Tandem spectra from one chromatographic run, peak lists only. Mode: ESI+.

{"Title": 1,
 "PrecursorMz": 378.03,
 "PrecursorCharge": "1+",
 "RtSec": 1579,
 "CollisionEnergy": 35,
 "ions": [[309.96, 1.00]]}

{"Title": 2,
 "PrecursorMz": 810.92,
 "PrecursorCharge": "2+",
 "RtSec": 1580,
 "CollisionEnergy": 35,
 "ions": [[666.11, 0.11], [680.07, 0.50], [722.55, 0.13], [736.58, 1.00], [737.43, 0.08], [788.09, 0.18], [793.20, 0.09], [1164.51, 0.17], [1165.58, 0.10], [1221.53, 0.08]]}

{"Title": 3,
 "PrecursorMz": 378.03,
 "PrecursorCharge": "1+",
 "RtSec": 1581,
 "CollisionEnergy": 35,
 "ions": [[310.00, 1.00]]}

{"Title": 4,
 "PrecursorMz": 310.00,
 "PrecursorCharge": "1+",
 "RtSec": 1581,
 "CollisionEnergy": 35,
 "ions": [[176.98, 0.05], [202.01, 0.10], [204.02, 0.18], [209.13, 0.06], [244.03, 0.28], [245.19, 0.08], [246.07, 0.56], [247.07, 0.09], [267.94, 0.53], [281.98, 1.00]]}

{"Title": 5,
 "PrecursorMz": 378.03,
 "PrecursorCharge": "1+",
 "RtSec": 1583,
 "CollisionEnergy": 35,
 "ions": [[309.99, 1.00]]}

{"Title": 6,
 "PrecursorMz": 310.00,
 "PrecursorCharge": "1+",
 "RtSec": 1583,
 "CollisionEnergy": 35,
 "ions": [[176.94, 0.06], [202.05, 0.10], [203.98, 0.20], [209.09, 0.06], [244.05, 0.29], [245.24, 0.07], [246.07, 0.55], [247.15, 0.08], [267.94, 0.55], [282.01, 1.00]]}

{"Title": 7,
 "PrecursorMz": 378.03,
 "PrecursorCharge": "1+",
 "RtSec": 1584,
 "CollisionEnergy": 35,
 "ions": [[309.97, 1.00]]}

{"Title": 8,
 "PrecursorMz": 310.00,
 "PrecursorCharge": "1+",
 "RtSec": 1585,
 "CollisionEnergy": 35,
 "ions": [[177.06, 0.06], [202.00, 0.10], [204.00, 0.18], [209.14, 0.06], [244.05, 0.28], [245.18, 0.10], [246.06, 0.55], [247.08, 0.08], [267.95, 0.48], [281.95, 1.00]]}

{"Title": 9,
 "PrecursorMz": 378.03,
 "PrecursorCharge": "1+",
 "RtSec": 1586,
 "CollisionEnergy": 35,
 "ions": [[309.98, 1.00]]}

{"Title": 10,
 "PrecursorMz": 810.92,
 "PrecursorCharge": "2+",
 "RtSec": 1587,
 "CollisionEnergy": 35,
 "ions": [[665.84, 0.09], [679.86, 0.35], [680.51, 0.23], [722.65, 0.13], [736.58, 1.00], [737.44, 0.07], [787.86, 0.12], [788.54, 0.09], [1164.54, 0.18], [1165.55, 0.10]]}

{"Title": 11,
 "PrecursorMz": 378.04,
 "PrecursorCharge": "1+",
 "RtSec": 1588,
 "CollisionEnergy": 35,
 "ions": [[309.98, 1.00]]}

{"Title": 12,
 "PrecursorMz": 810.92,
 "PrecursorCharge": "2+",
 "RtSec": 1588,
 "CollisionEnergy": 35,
 "ions": [[666.10, 0.13], [680.10, 0.49], [722.59, 0.16], [736.56, 1.00], [737.42, 0.08], [787.83, 0.10], [788.55, 0.10], [793.19, 0.10], [1164.50, 0.16], [1165.55, 0.09]]}

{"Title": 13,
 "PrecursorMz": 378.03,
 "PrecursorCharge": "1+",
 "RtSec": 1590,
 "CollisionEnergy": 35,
 "ions": [[309.96, 1.00]]}

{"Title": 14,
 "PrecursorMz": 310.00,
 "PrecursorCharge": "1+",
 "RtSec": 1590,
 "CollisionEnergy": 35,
 "ions": [[177.02, 0.05], [201.99, 0.11], [204.01, 0.17], [209.10, 0.06], [244.03, 0.29], [245.21, 0.08], [246.06, 0.54], [247.15, 0.09], [267.92, 0.55], [282.04, 1.00]]}

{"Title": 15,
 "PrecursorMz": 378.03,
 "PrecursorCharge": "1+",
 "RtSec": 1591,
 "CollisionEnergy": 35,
 "ions": [[309.98, 1.00]]}

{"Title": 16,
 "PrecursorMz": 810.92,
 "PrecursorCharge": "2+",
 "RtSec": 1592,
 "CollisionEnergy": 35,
 "ions": [[666.04, 0.14], [680.04, 0.53], [722.60, 0.13], [736.60, 1.00], [737.44, 0.08], [787.82, 0.10], [788.62, 0.12], [1065.54, 0.09], [1164.53, 0.16], [1165.58, 0.09]]}

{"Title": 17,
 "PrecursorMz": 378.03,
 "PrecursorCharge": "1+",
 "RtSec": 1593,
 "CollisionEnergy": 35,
 "ions": [[309.99, 1.00]]}

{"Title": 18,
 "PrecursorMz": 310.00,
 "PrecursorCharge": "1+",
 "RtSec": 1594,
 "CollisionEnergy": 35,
 "ions": [[202.08, 0.08], [203.98, 0.17], [208.09, 0.06], [209.09, 0.06], [244.02, 0.26], [245.23, 0.08], [246.05, 0.53], [247.08, 0.08], [267.92, 0.51], [281.99, 1.00]]}

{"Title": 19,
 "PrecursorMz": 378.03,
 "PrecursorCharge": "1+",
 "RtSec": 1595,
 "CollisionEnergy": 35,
 "ions": [[309.97, 1.00]]}

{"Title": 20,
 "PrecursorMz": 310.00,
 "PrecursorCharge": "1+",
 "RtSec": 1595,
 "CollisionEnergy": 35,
 "ions": [[177.05, 0.06], [201.96, 0.10], [204.04, 0.19], [208.06, 0.05], [209.14, 0.05], [244.02, 0.29], [246.02, 0.58], [247.05, 0.08], [267.99, 0.53], [281.99, 1.00]]}

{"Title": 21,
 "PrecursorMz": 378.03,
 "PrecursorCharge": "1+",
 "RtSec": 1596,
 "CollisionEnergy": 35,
 "ions": [[309.99, 1.00]]}

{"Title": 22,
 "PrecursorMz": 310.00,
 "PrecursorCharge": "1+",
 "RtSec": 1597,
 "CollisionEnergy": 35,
 "ions": [[177.10, 0.06], [202.00, 0.09], [203.96, 0.21], [209.13, 0.07], [244.05, 0.28], [245.16, 0.09], [246.08, 0.57], [247.04, 0.09], [267.91, 0.54], [282.00, 1.00]]}

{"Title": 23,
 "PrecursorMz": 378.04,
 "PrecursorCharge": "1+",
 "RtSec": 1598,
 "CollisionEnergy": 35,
 "ions": [[309.98, 1.00]]}

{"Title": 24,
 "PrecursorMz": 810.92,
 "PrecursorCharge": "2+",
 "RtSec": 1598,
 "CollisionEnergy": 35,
 "ions": [[666.12, 0.24], [679.81, 0.47], [680.47, 0.42], [722.63, 0.22], [736.38, 1.00], [737.00, 0.71], [788.11, 0.30], [1065.48, 0.13], [1164.51, 0.29], [1165.59, 0.16]]}

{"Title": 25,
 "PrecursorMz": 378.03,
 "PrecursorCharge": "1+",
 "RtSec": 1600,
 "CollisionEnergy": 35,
 "ions": [[309.98, 1.00]]}

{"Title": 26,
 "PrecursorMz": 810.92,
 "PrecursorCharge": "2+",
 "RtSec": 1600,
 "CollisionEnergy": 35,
 "ions": [[666.06, 0.24], [679.86, 0.57], [680.48, 0.37], [722.39, 0.15], [736.35, 1.00], [737.00, 0.75], [788.07, 0.27], [793.62, 0.12], [1164.52, 0.28], [1165.55, 0.13]]}

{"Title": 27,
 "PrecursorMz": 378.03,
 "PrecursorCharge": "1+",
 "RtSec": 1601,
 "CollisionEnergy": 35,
 "ions": [[309.97, 1.00]]}

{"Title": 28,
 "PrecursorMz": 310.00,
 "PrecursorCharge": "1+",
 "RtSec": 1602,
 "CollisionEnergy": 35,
 "ions": [[177.02, 0.05], [201.98, 0.10], [204.05, 0.20], [209.14, 0.06], [244.05, 0.28], [245.08, 0.06], [246.07, 0.57], [247.10, 0.08], [267.91, 0.52], [281.99, 1.00]]}

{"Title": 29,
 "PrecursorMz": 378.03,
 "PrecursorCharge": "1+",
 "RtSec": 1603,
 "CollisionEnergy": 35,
 "ions": [[309.95, 1.00]]}

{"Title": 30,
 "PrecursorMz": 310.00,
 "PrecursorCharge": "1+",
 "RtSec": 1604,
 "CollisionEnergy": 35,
 "ions": [[177.07, 0.06], [202.02, 0.09], [204.03, 0.19], [209.08, 0.06], [244.05, 0.31], [245.20, 0.08], [246.05, 0.59], [247.13, 0.08], [267.95, 0.55], [282.00, 1.00]]}

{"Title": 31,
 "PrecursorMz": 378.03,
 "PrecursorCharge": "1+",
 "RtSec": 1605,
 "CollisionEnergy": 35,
 "ions": [[309.96, 1.00]]}

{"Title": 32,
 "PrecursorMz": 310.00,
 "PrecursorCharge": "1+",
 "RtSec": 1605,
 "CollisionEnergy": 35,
 "ions": [[177.06, 0.06], [202.05, 0.09], [204.01, 0.18], [209.10, 0.06], [244.05, 0.28], [245.16, 0.06], [246.08, 0.57], [247.07, 0.09], [267.94, 0.52], [282.01, 1.00]]}

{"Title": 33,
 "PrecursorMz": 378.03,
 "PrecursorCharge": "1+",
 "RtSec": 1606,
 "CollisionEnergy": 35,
 "ions": [[309.96, 1.00]]}

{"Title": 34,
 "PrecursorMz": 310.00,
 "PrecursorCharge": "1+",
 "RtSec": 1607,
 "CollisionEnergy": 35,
 "ions": [[202.02, 0.09], [203.98, 0.19], [208.09, 0.05], [209.12, 0.05], [244.05, 0.29], [245.21, 0.06], [246.06, 0.58], [247.14, 0.09], [267.93, 0.55], [282.00, 1.00]]}

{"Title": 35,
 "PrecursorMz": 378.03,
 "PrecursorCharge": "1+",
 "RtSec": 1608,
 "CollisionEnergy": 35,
 "ions": [[309.95, 1.00]]}

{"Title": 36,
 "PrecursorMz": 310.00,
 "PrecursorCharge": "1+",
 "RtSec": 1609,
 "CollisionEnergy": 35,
 "ions": [[176.98, 0.07], [201.96, 0.11], [204.04, 0.19], [209.13, 0.07], [244.05, 0.29], [245.24, 0.07], [246.08, 0.59], [247.09, 0.09], [267.93, 0.55], [282.00, 1.00]]}

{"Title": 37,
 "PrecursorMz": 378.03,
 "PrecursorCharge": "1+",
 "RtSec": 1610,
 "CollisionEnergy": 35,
 "ions": [[310.00, 1.00]]}

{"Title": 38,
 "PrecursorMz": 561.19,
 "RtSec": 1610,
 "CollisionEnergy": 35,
 "ions": [[185.05, 0.61], [203.06, 0.10], [218.00, 0.03], [219.12, 0.14], [321.16, 0.07], [381.16, 0.94], [383.13, 1.00], [399.30, 0.02], [429.26, 0.02], [515.20, 0.05]]}

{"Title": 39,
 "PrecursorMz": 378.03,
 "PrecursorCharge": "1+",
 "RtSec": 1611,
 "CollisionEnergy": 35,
 "ions": [[309.98, 1.00]]}

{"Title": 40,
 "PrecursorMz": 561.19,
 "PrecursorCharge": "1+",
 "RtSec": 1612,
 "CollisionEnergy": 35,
 "ions": [[185.03, 0.61], [201.07, 0.02], [203.14, 0.09], [218.01, 0.03], [219.13, 0.13], [321.17, 0.04], [381.12, 0.99], [383.15, 1.00], [501.23, 0.03], [515.22, 0.03]]}

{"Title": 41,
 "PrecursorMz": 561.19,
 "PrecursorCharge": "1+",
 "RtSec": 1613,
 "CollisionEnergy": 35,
 "ions": [[185.05, 0.70], [201.16, 0.02], [203.15, 0.08], [218.20, 0.03], [219.13, 0.14], [321.20, 0.07], [381.13, 0.95], [383.23, 1.00], [513.17, 0.02], [515.09, 0.03]]}

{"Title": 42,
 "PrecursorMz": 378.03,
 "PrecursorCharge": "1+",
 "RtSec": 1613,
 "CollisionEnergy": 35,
 "ions": [[309.98, 1.00]]}

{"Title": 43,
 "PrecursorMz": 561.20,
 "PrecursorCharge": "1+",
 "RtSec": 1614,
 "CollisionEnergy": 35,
 "ions": [[185.05, 0.63], [203.03, 0.11], [218.14, 0.02], [219.15, 0.17], [321.14, 0.05], [381.12, 1.00], [383.24, 0.97], [501.27, 0.03], [513.30, 0.02], [515.20, 0.02]]}

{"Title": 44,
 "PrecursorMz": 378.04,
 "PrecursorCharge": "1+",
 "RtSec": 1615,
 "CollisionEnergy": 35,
 "ions": [[309.96, 1.00]]}

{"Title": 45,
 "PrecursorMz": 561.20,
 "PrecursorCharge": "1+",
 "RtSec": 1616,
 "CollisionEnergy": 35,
 "ions": [[185.05, 0.60], [203.05, 0.10], [218.02, 0.03], [219.10, 0.18], [321.21, 0.06], [381.12, 0.96], [383.24, 1.00], [501.21, 0.02], [515.15, 0.02], [543.25, 0.03]]}

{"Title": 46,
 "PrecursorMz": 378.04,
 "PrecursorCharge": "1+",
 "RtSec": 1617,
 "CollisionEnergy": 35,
 "ions": [[309.98, 1.00]]}

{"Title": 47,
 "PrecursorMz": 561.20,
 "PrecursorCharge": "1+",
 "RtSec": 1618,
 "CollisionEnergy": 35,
 "ions": [[185.07, 0.62], [203.11, 0.11], [219.18, 0.14], [321.12, 0.07], [381.12, 1.00], [383.18, 0.99], [399.19, 0.03], [501.06, 0.03], [513.25, 0.03], [543.26, 0.04]]}

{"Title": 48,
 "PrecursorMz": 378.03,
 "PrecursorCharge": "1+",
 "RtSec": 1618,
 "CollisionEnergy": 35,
 "ions": [[309.95, 1.00]]}

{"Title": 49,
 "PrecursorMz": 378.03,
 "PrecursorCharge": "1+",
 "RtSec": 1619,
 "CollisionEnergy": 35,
 "ions": [[309.96, 1.00]]}

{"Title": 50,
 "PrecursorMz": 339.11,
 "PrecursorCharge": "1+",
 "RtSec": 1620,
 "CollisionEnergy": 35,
 "ions": [[119.16, 0.03], [147.07, 1.00]]}

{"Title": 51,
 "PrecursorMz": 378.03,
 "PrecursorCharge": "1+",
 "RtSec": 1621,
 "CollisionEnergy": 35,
 "ions": [[309.98, 1.00]]}

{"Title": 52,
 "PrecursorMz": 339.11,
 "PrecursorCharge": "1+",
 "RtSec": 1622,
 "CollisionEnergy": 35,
 "ions": [[119.08, 0.03], [147.05, 1.00]]}

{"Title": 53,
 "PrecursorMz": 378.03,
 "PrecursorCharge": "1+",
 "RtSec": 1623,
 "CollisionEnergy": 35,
 "ions": [[309.96, 1.00]]}

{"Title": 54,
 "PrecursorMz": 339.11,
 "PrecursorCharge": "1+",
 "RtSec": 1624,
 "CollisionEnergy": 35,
 "ions": [[119.04, 0.03], [147.06, 1.00]]}

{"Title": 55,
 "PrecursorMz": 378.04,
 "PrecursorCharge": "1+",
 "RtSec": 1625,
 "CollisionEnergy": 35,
 "ions": [[309.94, 1.00]]}

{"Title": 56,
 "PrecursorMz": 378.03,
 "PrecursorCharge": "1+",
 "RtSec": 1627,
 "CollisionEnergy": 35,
 "ions": [[309.98, 1.00]]}

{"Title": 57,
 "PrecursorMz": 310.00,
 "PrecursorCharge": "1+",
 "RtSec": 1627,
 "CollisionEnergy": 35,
 "ions": [[177.05, 0.08], [201.97, 0.09], [203.98, 0.20], [208.12, 0.05], [244.04, 0.28], [245.21, 0.08], [246.07, 0.58], [247.15, 0.09], [267.94, 0.54], [281.98, 1.00]]}

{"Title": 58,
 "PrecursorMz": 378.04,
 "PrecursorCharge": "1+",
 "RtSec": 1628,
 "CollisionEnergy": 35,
 "ions": [[309.99, 1.00]]}

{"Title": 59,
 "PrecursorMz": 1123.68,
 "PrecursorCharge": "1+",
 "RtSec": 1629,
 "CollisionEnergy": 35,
 "ions": [[863.50, 0.02], [898.57, 0.02], [948.61, 0.02], [994.56, 0.07], [1037.60, 0.04], [1061.74, 0.01], [1065.59, 1.00], [1066.58, 0.04], [1095.64, 0.04], [1105.61, 0.25]]}

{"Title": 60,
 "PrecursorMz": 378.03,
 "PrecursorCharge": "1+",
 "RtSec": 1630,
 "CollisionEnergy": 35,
 "ions": [[309.96, 1.00]]}

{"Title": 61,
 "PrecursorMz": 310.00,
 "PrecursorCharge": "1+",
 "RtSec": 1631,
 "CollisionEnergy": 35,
 "ions": [[177.07, 0.11], [202.10, 0.11], [204.06, 0.21], [209.12, 0.06], [244.06, 0.29], [245.21, 0.07], [246.05, 0.57], [247.07, 0.08], [267.97, 0.52], [282.00, 1.00]]}

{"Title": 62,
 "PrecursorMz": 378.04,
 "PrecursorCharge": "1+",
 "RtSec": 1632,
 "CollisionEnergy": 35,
 "ions": [[309.95, 1.00]]}

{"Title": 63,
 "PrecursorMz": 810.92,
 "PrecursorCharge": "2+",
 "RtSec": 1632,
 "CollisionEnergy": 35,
 "ions": [[666.07, 0.14], [679.79, 0.35], [680.48, 0.29], [722.57, 0.15], [736.56, 1.00], [737.43, 0.13], [787.89, 0.11], [788.58, 0.13], [1164.52, 0.18], [1165.57, 0.10]]}

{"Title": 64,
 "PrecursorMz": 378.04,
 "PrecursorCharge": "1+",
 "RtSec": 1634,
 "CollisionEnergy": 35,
 "ions": [[309.94, 1.00]]}

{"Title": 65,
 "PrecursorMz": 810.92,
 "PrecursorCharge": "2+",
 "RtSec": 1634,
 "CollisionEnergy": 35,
 "ions": [[666.10, 0.15], [680.03, 0.52], [722.62, 0.16], [736.59, 1.00], [737.44, 0.08], [788.21, 0.21], [793.66, 0.07], [1065.47, 0.07], [1164.52, 0.17], [1165.53, 0.10]]}

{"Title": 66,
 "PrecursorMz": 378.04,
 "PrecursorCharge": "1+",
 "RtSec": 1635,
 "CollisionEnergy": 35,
 "ions": [[310.01, 1.00]]}

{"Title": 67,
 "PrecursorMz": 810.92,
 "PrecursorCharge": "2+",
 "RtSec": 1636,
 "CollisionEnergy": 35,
 "ions": [[666.19, 0.16], [680.06, 0.55], [722.61, 0.15], [736.58, 1.00], [737.41, 0.08], [787.87, 0.11], [788.52, 0.11], [793.18, 0.08], [1164.56, 0.15], [1165.54, 0.10]]}

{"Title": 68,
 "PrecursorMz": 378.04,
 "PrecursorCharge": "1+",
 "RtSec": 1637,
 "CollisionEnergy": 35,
 "ions": [[309.98, 1.00]]}

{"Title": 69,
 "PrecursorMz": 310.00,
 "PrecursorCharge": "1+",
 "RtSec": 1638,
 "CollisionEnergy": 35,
 "ions": [[176.99, 0.11], [201.99, 0.10], [203.98, 0.17], [209.07, 0.07], [244.07, 0.28], [245.18, 0.08], [246.05, 0.54], [247.06, 0.08], [267.93, 0.53], [282.02, 1.00]]}

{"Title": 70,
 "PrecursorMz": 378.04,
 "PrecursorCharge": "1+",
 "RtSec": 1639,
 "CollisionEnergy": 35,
 "ions": [[309.97, 1.00]]}

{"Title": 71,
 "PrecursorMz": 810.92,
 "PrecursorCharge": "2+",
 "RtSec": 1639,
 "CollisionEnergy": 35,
 "ions": [[665.88, 0.09], [680.06, 0.50], [722.63, 0.14], [736.57, 1.00], [737.45, 0.09], [787.87, 0.12], [788.56, 0.09], [1065.48, 0.08], [1164.57, 0.15], [1165.55, 0.10]]}

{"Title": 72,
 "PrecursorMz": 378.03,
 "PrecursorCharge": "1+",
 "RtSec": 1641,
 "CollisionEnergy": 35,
 "ions": [[309.96, 1.00]]}

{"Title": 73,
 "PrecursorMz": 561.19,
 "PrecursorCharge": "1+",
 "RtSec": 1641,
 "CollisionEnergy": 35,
 "ions": [[163.18, 0.02], [185.08, 0.68], [200.96, 0.02], [203.09, 0.08], [219.13, 0.17], [229.22, 0.02], [381.11, 1.00], [383.17, 1.00], [501.22, 0.02], [543.27, 0.02]]}

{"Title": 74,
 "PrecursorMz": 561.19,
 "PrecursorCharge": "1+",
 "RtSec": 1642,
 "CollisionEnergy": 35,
 "ions": [[163.12, 0.02], [185.06, 0.61], [203.09, 0.08], [218.35, 0.03], [219.14, 0.17], [229.06, 0.02], [381.12, 0.98], [383.14, 1.00], [399.27, 0.03], [543.35, 0.02]]}

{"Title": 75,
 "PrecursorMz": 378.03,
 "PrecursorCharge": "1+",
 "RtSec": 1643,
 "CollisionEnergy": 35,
 "ions": [[309.98, 1.00]]}

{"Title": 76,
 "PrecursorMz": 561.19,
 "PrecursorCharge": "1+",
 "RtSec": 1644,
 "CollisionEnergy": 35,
 "ions": [[185.11, 0.65], [200.99, 0.02], [203.18, 0.09], [219.13, 0.18], [229.13, 0.02], [381.11, 0.95], [383.19, 1.00], [399.19, 0.02], [501.17, 0.02], [543.24, 0.02]]}

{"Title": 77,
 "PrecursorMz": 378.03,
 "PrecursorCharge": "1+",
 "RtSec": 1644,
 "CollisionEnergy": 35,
 "ions": [[309.95, 1.00]]}

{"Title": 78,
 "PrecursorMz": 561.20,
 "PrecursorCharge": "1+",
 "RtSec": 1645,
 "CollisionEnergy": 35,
 "ions": [[185.06, 0.59], [203.14, 0.06], [219.14, 0.14], [321.05, 0.01], [381.17, 1.00], [383.18, 0.89], [399.17, 0.02], [441.18, 0.02], [501.30, 0.02], [543.14, 0.02]]}

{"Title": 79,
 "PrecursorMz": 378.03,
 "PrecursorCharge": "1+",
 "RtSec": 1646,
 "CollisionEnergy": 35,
 "ions": [[309.99, 1.00]]}

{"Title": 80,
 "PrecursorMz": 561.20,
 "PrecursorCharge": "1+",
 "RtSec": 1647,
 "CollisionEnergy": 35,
 "ions": [[185.12, 0.62], [203.11, 0.11], [218.45, 0.02], [219.14, 0.17], [381.11, 0.98], [383.17, 1.00], [399.26, 0.04], [501.18, 0.02], [531.15, 0.02], [543.25, 0.04]]}

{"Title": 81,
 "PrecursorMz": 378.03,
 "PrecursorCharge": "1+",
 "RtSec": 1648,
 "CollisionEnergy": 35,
 "ions": [[309.99, 1.00]]}

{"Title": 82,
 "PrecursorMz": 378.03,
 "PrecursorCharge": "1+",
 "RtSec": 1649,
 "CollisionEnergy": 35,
 "ions": [[309.99, 1.00]]}

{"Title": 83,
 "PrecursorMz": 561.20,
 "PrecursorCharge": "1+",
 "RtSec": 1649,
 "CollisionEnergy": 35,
 "ions": [[185.03, 0.60], [203.08, 0.13], [219.20, 0.16], [321.21, 0.02], [381.12, 0.93], [383.17, 1.00], [399.21, 0.04], [501.33, 0.03], [531.13, 0.03], [543.12, 0.04]]}

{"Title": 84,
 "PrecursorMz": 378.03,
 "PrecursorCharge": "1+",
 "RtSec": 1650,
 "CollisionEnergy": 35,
 "ions": [[309.97, 1.00]]}

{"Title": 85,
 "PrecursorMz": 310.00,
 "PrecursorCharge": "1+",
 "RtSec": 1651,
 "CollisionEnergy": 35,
 "ions": [[176.94, 0.07], [202.00, 0.09], [204.10, 0.18], [209.15, 0.05], [244.06, 0.28], [245.19, 0.07], [246.07, 0.56], [247.04, 0.08], [267.92, 0.51], [282.01, 1.00]]}

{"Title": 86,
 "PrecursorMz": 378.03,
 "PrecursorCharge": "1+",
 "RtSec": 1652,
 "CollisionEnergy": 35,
 "ions": [[309.96, 1.00]]}

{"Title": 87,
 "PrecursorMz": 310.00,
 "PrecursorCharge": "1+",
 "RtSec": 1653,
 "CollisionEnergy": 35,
 "ions": [[177.06, 0.06], [201.97, 0.09], [204.04, 0.19], [209.14, 0.06], [244.06, 0.30], [245.18, 0.07], [246.08, 0.55], [247.08, 0.08], [267.93, 0.54], [282.01, 1.00]]}

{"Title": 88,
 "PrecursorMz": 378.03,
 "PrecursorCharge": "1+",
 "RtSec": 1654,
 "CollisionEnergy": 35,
 "ions": [[309.94, 1.00]]}

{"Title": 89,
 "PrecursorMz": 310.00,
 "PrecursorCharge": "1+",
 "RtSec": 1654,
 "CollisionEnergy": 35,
 "ions": [[177.04, 0.05], [201.99, 0.08], [203.98, 0.19], [209.08, 0.05], [244.05, 0.30], [245.22, 0.06], [246.06, 0.58], [247.12, 0.08], [268.02, 0.55], [281.98, 1.00]]}

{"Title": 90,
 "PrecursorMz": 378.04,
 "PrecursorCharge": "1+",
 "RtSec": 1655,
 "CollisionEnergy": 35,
 "ions": [[309.95, 1.00]]}

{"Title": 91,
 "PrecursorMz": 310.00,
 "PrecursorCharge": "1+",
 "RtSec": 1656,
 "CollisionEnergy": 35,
 "ions": [[177.01, 0.06], [202.01, 0.10], [203.99, 0.19], [209.10, 0.07], [244.04, 0.28], [245.18, 0.07], [246.07, 0.59], [247.08, 0.08], [267.95, 0.53], [282.02, 1.00]]}

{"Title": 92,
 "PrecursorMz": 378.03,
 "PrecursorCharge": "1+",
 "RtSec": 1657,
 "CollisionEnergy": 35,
 "ions": [[309.95, 1.00]]}

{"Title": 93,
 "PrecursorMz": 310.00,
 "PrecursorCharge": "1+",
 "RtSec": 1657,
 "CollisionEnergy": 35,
 "ions": [[177.09, 0.06], [202.04, 0.09], [203.98, 0.19], [209.08, 0.05], [244.10, 0.26], [245.36, 0.08], [246.07, 0.51], [247.05, 0.08], [267.90, 0.51], [282.03, 1.00]]}

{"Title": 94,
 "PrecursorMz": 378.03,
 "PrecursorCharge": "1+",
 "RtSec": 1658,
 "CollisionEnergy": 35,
 "ions": [[309.95, 1.00]]}

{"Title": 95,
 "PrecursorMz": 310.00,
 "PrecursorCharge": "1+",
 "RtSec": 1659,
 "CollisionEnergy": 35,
 "ions": [[177.05, 0.05], [202.07, 0.09], [204.07, 0.20], [209.13, 0.06], [244.04, 0.26], [245.08, 0.05], [246.08, 0.56], [247.11, 0.08], [267.93, 0.53], [281.97, 1.00]]}

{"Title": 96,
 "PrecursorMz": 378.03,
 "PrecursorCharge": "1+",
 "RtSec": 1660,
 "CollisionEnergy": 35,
 "ions": [[309.97, 1.00]]}

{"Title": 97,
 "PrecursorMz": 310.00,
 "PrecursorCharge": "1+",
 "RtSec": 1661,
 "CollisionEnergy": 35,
 "ions": [[177.04, 0.06], [202.00, 0.10], [203.95, 0.20], [209.15, 0.06], [244.06, 0.29], [245.33, 0.09], [246.11, 0.57], [247.08, 0.08], [267.93, 0.53], [281.98, 1.00]]}

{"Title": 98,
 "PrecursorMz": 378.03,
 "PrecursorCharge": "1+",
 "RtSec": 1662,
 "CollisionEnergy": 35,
 "ions": [[309.99, 1.00]]}

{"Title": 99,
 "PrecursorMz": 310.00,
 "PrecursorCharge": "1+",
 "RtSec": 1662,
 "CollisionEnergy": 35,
 "ions": [[177.09, 0.06], [202.02, 0.09], [204.05, 0.18], [209.11, 0.07], [244.10, 0.29], [245.18, 0.08], [246.05, 0.56], [247.12, 0.08], [267.94, 0.52], [282.03, 1.00]]}

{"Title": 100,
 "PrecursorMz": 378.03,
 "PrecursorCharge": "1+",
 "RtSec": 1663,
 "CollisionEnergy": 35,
 "ions": [[309.98, 1.00]]}

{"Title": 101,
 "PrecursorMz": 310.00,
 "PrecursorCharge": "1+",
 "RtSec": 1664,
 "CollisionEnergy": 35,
 "ions": [[177.09, 0.06], [202.01, 0.10], [203.99, 0.20], [209.12, 0.06], [244.05, 0.28], [245.21, 0.07], [246.04, 0.58], [247.13, 0.08], [267.94, 0.55], [282.01, 1.00]]}

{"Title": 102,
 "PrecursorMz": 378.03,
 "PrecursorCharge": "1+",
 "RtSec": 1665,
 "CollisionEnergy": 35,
 "ions": [[309.95, 1.00]]}

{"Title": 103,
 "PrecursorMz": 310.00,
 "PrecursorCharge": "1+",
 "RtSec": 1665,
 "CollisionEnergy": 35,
 "ions": [[177.05, 0.05], [201.97, 0.09], [204.00, 0.19], [209.11, 0.06], [244.06, 0.28], [245.08, 0.05], [246.08, 0.55], [247.06, 0.08], [267.91, 0.51], [281.98, 1.00]]}

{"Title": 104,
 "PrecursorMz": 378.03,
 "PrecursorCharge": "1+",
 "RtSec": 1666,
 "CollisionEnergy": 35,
 "ions": [[309.98, 1.00]]}

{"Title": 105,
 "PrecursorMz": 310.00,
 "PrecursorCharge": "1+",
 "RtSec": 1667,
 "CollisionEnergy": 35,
 "ions": [[177.00, 0.06], [201.98, 0.10], [203.96, 0.18], [209.13, 0.06], [244.04, 0.29], [245.22, 0.09], [246.08, 0.56], [247.12, 0.09], [267.92, 0.51], [281.98, 1.00]]}

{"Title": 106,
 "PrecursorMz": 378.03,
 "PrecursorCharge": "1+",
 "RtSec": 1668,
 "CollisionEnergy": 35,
 "ions": [[309.95, 1.00]]}

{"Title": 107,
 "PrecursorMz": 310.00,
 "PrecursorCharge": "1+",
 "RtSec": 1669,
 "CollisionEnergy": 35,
 "ions": [[177.07, 0.05], [202.06, 0.09], [203.98, 0.18], [209.07, 0.05], [244.06, 0.27], [245.15, 0.07], [246.06, 0.55], [247.07, 0.08], [267.93, 0.54], [282.00, 1.00]]}

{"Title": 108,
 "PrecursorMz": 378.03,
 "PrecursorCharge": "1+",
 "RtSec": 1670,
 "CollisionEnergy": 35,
 "ions": [[309.98, 1.00]]}

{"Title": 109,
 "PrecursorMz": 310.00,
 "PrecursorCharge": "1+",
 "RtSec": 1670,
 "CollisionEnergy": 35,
 "ions": [[177.07, 0.06], [202.08, 0.09], [204.09, 0.17], [208.06, 0.05], [244.08, 0.28], [245.16, 0.08], [246.08, 0.57], [247.07, 0.09], [267.90, 0.55], [282.01, 1.00]]}

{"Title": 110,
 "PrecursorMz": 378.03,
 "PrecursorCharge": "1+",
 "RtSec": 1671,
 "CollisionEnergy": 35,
 "ions": [[309.97, 1.00]]}

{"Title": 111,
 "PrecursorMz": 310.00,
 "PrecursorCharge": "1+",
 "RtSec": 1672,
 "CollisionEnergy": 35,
 "ions": [[177.07, 0.05], [202.06, 0.10], [204.04, 0.18], [209.13, 0.06], [244.05, 0.26], [245.10, 0.05], [246.07, 0.54], [247.08, 0.08], [267.94, 0.53], [282.02, 1.00]]}

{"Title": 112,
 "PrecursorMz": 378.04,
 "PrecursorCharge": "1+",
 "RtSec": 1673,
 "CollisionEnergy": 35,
 "ions": [[309.95, 1.00]]}

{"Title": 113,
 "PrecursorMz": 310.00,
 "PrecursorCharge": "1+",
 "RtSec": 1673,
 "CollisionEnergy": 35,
 "ions": [[177.09, 0.06], [202.01, 0.09], [203.97, 0.21], [209.24, 0.06], [244.05, 0.29], [245.23, 0.08], [246.06, 0.61], [247.06, 0.08], [267.92, 0.57], [282.00, 1.00]]}

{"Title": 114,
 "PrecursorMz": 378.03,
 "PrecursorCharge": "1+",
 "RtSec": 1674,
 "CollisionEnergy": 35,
 "ions": [[309.96, 1.00]]}

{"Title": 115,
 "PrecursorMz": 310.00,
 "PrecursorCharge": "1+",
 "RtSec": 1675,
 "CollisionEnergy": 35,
 "ions": [[177.05, 0.06], [202.02, 0.09], [203.95, 0.21], [208.14, 0.06], [244.05, 0.29], [245.18, 0.07], [246.07, 0.56], [247.06, 0.08], [267.93, 0.53], [281.98, 1.00]]}

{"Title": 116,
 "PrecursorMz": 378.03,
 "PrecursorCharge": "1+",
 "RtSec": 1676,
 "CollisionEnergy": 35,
 "ions": [[309.97, 1.00]]}

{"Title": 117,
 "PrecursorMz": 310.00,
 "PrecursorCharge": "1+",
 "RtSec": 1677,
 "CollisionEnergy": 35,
 "ions": [[201.97, 0.11], [203.93, 0.19], [208.12, 0.05], [209.11, 0.06], [244.01, 0.27], [245.20, 0.08], [246.06, 0.57], [247.09, 0.07], [267.95, 0.55], [281.98, 1.00]]}

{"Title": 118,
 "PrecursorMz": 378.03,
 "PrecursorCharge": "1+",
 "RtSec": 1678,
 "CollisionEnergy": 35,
 "ions": [[309.96, 1.00]]}

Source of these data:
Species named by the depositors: Hevea brasiliensis
Mass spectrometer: LTQ-FT (Thermo Fisher Scientific)
Run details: organism: Hevea brasiliensis; isolate: KDRI2022_MSR1_SSP002; tissue: leaf
Project: Hevea brasiliensis leaf metabolite analysis
